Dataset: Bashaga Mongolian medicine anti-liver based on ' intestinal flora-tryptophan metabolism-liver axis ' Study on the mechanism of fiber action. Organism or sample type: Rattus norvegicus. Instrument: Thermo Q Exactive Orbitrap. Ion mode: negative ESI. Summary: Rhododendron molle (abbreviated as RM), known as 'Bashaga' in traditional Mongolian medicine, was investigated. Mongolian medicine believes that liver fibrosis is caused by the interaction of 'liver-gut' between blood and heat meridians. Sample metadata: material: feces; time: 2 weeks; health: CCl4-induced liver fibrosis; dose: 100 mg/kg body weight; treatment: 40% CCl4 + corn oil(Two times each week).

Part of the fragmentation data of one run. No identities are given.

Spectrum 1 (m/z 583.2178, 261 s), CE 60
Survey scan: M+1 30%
data = {61.9869: 7617, 79.9557: 4912, 80.9635: 2227, 96.9585: 10000, 123.0074: 1370, 147.9843: 1071, 156.0733: 1019, 283.7075: 1142, 367.2401: 1225, 479.1186: 1092}

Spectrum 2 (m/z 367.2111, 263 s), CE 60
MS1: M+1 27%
data = {51.1341: 2671, 59.5134: 3860, 63.7270: 2844, 79.9554: 4131, 92.3388: 3916, 92.3438: 10000, 92.6389: 3357, 96.9585: 4927, 104.7453: 3442, 293.8320: 4458}

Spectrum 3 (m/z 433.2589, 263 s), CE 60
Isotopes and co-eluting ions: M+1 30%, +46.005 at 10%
data = {52.9006: 5850, 61.9868: 10000, 73.9211: 4846, 79.9559: 8511, 80.9638: 9409, 96.9583: 8018, 106.8632: 5410, 108.8428: 5952, 341.3349: 6162, 413.8237: 6904}

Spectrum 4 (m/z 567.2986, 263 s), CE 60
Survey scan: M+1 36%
data = {61.9868: 4604, 72.8980: 832, 79.8887: 818, 79.9559: 7896, 95.9509: 7485, 96.9585: 10000, 130.0425: 716, 225.8849: 768, 478.3398: 859}

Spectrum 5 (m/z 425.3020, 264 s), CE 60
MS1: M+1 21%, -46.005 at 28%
data = {79.9560: 7178, 80.9636: 10000, 96.9588: 8521, 161.0448: 5908, 239.1590: 5649, 319.9960: 5679}

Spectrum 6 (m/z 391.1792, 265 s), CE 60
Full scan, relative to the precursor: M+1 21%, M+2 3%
data = {61.9867: 342, 68.8948: 339, 79.9558: 7495, 80.9636: 10000, 88.9535: 369, 104.0794: 442, 241.2579: 400, 353.1170: 401, 377.9218: 468}

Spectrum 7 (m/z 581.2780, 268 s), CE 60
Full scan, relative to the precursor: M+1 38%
data = {61.9868: 6367, 63.9931: 908, 64.0006: 891, 79.9558: 3918, 96.9586: 10000, 113.0586: 1256, 161.0940: 1006, 199.1098: 1011, 235.7462: 988}

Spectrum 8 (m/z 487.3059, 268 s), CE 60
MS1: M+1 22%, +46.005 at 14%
data = {50.9125: 744, 61.9868: 1667, 79.9558: 2006, 96.9586: 10000}

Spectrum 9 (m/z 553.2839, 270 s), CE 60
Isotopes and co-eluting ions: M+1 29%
data = {61.9868: 1274, 79.9559: 5215, 80.9634: 1075, 95.9506: 2274, 96.9586: 10000, 523.2252: 305}

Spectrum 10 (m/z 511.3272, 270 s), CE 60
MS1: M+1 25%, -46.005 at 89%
data = {61.9869: 10000, 79.9558: 8823, 96.9586: 9780, 196.1740: 5327, 253.2559: 5654, 367.2378: 5171, 386.6625: 4973}

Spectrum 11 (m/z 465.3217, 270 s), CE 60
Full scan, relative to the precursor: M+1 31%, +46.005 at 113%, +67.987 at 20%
data = {61.9867: 6587, 78.9573: 10000, 79.9559: 6318, 96.9585: 5669, 244.8221: 4094}

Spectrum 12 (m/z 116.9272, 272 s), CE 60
data = {99.9243: 10000, 100.9244: 606, 116.9271: 1448}

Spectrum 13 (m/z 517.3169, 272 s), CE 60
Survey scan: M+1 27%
data = {61.9867: 8989, 81.1085: 4131, 96.9587: 10000, 121.0278: 9150, 134.1789: 3992}

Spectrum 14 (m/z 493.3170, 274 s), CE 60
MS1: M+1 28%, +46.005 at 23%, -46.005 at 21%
data = {61.9868: 10000, 78.9575: 8936, 96.9589: 5640, 122.8442: 6597, 317.8940: 5264, 342.1816: 5386, 345.1539: 6060, 446.0114: 6367}

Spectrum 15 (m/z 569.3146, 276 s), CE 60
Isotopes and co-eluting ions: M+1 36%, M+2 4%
data = {61.9868: 1632, 79.9559: 1338, 80.9636: 802, 83.0487: 549, 96.9587: 10000}

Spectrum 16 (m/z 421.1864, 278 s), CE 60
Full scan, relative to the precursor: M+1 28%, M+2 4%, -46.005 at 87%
data = {61.9869: 10000, 79.9558: 1331, 80.9636: 421, 93.0331: 1991, 109.0276: 352, 121.0282: 2002, 122.0360: 685, 219.1742: 315}

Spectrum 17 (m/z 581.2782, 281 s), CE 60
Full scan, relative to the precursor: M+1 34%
data = {61.9867: 1141, 79.9558: 4185, 80.9637: 988, 95.9506: 1338, 96.9586: 10000, 581.2758: 714}

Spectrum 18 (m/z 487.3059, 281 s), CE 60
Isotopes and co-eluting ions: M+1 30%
data = {55.9168: 515, 56.9551: 563, 57.0330: 861, 58.0044: 682, 61.9868: 1414, 71.0483: 845, 79.9560: 768, 96.9586: 10000, 113.9165: 617, 197.2311: 604, 342.7456: 654, 487.3064: 1450}

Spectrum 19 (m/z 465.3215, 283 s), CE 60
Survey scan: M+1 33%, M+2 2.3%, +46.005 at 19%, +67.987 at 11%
data = {57.0331: 5405, 61.9867: 8613, 79.9559: 10000, 96.9585: 5693, 104.1237: 3884, 181.1928: 4023, 230.1960: 5161}

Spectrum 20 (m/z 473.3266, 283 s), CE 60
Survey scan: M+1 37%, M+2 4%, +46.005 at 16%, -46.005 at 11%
data = {61.9654: 2539, 61.9867: 5557, 72.0650: 2590, 79.9554: 2976, 83.0483: 2247, 96.9587: 10000, 312.0684: 2961, 457.1037: 2717, 459.4819: 3086}

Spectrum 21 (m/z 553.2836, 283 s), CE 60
data = {61.9868: 1943, 73.9505: 323, 78.0409: 337, 79.9559: 2495, 80.9637: 451, 95.9506: 1370, 96.9586: 10000, 122.1143: 380, 345.2051: 450, 358.0114: 356, 399.7810: 420}

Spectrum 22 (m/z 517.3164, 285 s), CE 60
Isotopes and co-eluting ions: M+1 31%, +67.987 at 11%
data = {61.9868: 6953, 79.0027: 5039, 79.9555: 5420, 96.9586: 10000, 386.1239: 5938}

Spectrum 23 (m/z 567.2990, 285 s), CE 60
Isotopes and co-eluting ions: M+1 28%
data = {50.9415: 310, 53.9061: 375, 61.9868: 2372, 79.9558: 7476, 95.9507: 2749, 96.9586: 10000, 114.0287: 343, 137.0837: 416, 258.8387: 461, 431.0630: 515, 433.8660: 485, 498.8533: 463}

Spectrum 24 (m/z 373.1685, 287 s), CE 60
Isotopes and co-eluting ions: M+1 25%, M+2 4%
data = {79.9559: 1660, 79.9794: 580, 80.9637: 10000, 86.8933: 656, 189.0417: 767}

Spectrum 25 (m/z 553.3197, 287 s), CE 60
data = {61.9868: 2142, 74.9534: 424, 79.9558: 2615, 95.9508: 1559, 96.9586: 10000, 150.8074: 394, 175.0418: 408, 203.7814: 388, 207.7789: 421, 225.8234: 378, 437.7206: 462, 520.9938: 492}

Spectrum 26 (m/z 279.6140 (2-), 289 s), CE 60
data = {50.2829: 431, 51.6745: 421, 59.5653: 618, 60.3778: 483, 69.4446: 495, 72.4124: 547, 79.9558: 7979, 80.9635: 688, 81.6466: 497, 83.1732: 505, 92.3418: 3945, 96.9586: 10000, 126.9037: 4917, 137.0040: 616, 214.7785: 584, 255.6450: 543, 373.9680: 629}

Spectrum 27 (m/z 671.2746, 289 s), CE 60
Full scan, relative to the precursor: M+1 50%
data = {79.9558: 665, 80.9637: 10000, 97.0748: 318, 222.8664: 317, 261.8333: 316, 316.9719: 348, 474.7712: 339, 521.0723: 340, 626.8679: 355, 662.6877: 378}

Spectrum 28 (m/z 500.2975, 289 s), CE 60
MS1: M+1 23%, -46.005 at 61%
data = {61.9869: 10000, 96.9585: 542, 473.5210: 327}

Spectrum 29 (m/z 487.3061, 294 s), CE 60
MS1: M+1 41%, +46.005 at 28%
data = {61.9868: 3147, 96.9585: 10000, 157.8728: 1646, 186.0321: 1478, 195.1902: 1610, 212.7839: 1868, 269.1935: 1605, 299.0090: 1519}

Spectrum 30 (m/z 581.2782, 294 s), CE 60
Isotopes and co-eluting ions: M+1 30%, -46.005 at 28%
data = {61.9866: 3809, 79.9557: 7354, 96.9585: 10000, 114.0254: 1746, 216.2390: 2185, 534.1956: 1644}

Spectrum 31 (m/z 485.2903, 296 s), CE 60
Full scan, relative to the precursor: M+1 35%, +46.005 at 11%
data = {51.9828: 5498, 61.9869: 10000, 80.9634: 9771, 84.9477: 6113, 96.9587: 9736, 248.9630: 7051, 465.2912: 7090, 477.6896: 6548}

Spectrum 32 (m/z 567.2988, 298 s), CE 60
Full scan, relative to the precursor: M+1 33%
data = {52.0404: 740, 60.9414: 663, 61.9868: 1907, 79.9560: 6123, 80.9637: 1328, 89.9329: 704, 95.9505: 1731, 96.9585: 10000, 521.0848: 1320}

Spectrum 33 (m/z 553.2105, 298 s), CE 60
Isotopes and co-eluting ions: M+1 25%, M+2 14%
data = {55.0253: 654, 61.9869: 5073, 64.8891: 586, 78.9882: 638, 79.9558: 3469, 80.0682: 644, 82.9242: 561, 95.9505: 1259, 96.9586: 10000, 210.8448: 688, 407.2794: 1338, 463.8045: 754, 521.0279: 837}

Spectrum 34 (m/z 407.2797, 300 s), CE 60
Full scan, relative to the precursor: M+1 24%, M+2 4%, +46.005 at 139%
data = {56.9580: 1038, 79.9558: 6860, 79.9601: 1439, 80.9636: 6138, 96.9586: 1661, 407.2788: 10000}

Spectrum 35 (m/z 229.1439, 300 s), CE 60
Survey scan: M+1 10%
data = {104.9500: 7080, 131.8754: 7583, 140.9365: 7915, 198.0611: 7495, 219.2662: 10000}

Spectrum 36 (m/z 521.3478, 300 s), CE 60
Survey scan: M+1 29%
data = {61.9869: 7739, 76.8766: 9883, 91.1085: 9629, 96.9586: 10000, 188.9313: 9175, 453.4254: 9341}

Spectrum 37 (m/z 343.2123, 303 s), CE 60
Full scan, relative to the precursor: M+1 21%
data = {52.9222: 8823, 54.0389: 6621, 69.0947: 7778, 89.9691: 7500, 123.8588: 8687, 203.7726: 8550, 225.2514: 10000, 297.1459: 8843, 334.9450: 9072}

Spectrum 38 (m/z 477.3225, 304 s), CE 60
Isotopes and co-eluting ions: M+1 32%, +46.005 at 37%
data = {61.9867: 10000, 79.9557: 9429, 89.8844: 8354, 199.2065: 8618, 335.3444: 9321, 397.3870: 8794}

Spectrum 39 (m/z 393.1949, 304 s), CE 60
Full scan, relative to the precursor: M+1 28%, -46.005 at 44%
data = {56.0664: 863, 79.9558: 1606, 80.9638: 10000, 96.9585: 4670, 112.0806: 1146, 302.1074: 1085}

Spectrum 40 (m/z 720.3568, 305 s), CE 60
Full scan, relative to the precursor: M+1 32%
data = {56.9524: 303, 63.0255: 302, 78.9576: 10000, 489.7249: 436}

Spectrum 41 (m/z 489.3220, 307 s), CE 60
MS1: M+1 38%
data = {56.6406: 2404, 64.2210: 3003, 92.3409: 10000, 92.3462: 4385, 138.3664: 3054, 258.9011: 3027, 489.3233: 3945}

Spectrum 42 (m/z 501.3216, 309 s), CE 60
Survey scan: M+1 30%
data = {56.4032: 4905, 61.0104: 4604, 61.1096: 3916, 61.6501: 3965, 61.9866: 5425, 80.7364: 4463, 92.3398: 10000, 92.3447: 9990, 102.0611: 4819, 105.7672: 4807, 134.6757: 5464}

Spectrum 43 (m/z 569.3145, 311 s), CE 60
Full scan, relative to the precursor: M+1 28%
data = {52.0695: 737, 61.9868: 1708, 79.9557: 3435, 80.9634: 1136, 83.9572: 771, 95.9506: 1163, 96.9585: 10000, 97.1065: 703, 101.9771: 771, 479.1209: 883, 569.3175: 885}

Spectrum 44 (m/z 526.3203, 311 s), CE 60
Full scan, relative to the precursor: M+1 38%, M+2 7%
data = {52.0015: 1917, 61.9868: 10000, 80.9636: 2330, 96.9587: 4443, 131.1722: 2334, 358.0127: 2842, 375.8147: 2656, 390.3664: 2424, 489.0560: 2502, 521.0470: 3276}

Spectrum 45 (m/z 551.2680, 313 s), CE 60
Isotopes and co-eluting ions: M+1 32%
data = {50.0624: 459, 58.9442: 532, 60.8919: 530, 61.9867: 1412, 79.9558: 10000, 80.9632: 766, 83.0486: 720, 95.9509: 5508, 96.9584: 5537, 217.1173: 696, 295.9775: 600}

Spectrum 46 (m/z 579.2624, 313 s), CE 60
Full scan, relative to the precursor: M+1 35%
data = {61.9868: 470, 79.9558: 10000, 83.0486: 1744, 95.9506: 2949, 96.9586: 4985, 163.0063: 921, 197.9059: 519, 198.2147: 476, 239.0545: 423, 263.8401: 421, 288.1173: 443}

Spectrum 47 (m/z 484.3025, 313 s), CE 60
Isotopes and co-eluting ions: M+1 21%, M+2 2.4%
data = {61.9869: 10000}

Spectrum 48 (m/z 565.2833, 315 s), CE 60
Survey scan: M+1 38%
data = {79.8913: 965, 79.9558: 10000, 96.9587: 8628, 149.9572: 999, 154.9158: 1069, 320.8456: 1326, 381.8967: 1191, 532.7386: 1105}

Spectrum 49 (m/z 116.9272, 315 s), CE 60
data = {99.9243: 10000, 100.9243: 1146, 116.9270: 1505}

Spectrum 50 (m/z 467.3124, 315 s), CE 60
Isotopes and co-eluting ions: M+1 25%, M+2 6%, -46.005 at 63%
data = {57.0330: 9229, 58.0282: 10000, 79.9557: 2732, 96.9589: 2207, 137.0938: 1990, 418.3718: 2374}

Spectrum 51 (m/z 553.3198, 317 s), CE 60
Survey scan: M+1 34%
data = {61.9867: 1653, 79.9558: 10000, 80.9639: 467, 95.9507: 1735, 96.9586: 4919, 137.1135: 421, 278.8169: 446, 521.0401: 457}

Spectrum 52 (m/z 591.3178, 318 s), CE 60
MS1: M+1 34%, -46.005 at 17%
data = {51.9394: 5825, 61.9867: 10000, 62.0828: 7959, 72.0960: 7085, 98.9091: 6294, 388.0728: 7256, 571.1083: 9307}

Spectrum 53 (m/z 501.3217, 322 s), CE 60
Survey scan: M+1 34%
data = {61.9869: 10000, 72.9582: 1359, 83.0484: 1316, 160.1024: 1227, 210.2442: 1222, 222.7988: 1261, 501.3206: 6851}

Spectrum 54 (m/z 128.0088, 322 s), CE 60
data = {54.2703: 1521, 64.0384: 1954, 70.2659: 1597, 92.3428: 10000, 102.0701: 1794}

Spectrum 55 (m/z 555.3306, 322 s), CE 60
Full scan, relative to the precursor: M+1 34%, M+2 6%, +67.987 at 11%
data = {61.9868: 8467, 76.0572: 1720, 79.9558: 4023, 96.9586: 10000, 145.1658: 1945, 159.8802: 1991, 342.9753: 1951}

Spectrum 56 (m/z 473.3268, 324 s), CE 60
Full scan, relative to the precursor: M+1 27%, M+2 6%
data = {79.9557: 7466, 94.0360: 6528, 96.9584: 10000, 289.1393: 7168}

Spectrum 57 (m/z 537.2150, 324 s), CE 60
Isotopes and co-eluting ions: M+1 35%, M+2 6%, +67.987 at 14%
data = {57.0835: 1541, 61.9868: 3284, 79.9558: 10000, 96.9586: 4067, 271.3117: 2144, 374.2015: 1646, 391.2857: 2300}

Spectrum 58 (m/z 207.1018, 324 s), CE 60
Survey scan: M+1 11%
data = {61.9869: 10000, 81.0331: 1052, 149.0598: 4182, 177.0549: 1674}

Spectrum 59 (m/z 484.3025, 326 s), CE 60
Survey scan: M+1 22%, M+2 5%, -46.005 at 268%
data = {61.9869: 10000, 138.1318: 381, 163.8977: 360, 303.0261: 395, 465.2533: 421}

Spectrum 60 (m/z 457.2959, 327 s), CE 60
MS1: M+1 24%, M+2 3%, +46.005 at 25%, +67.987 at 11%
data = {61.9868: 10000, 73.0280: 7266, 80.9638: 4497, 97.8745: 3667}

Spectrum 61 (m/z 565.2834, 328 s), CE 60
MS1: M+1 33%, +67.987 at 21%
data = {61.9869: 1531, 79.9557: 10000, 96.9586: 8345, 151.0061: 1757, 462.7306: 1081}

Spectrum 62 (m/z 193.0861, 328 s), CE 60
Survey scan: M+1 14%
data = {61.9868: 4866, 101.9232: 7080, 147.9353: 1150, 177.0545: 10000, 193.0861: 2605}

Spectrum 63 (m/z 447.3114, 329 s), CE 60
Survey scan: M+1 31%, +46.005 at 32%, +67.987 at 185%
data = {59.0842: 8672, 83.8861: 9844, 93.1236: 8848, 129.1244: 10000, 224.7557: 9897}
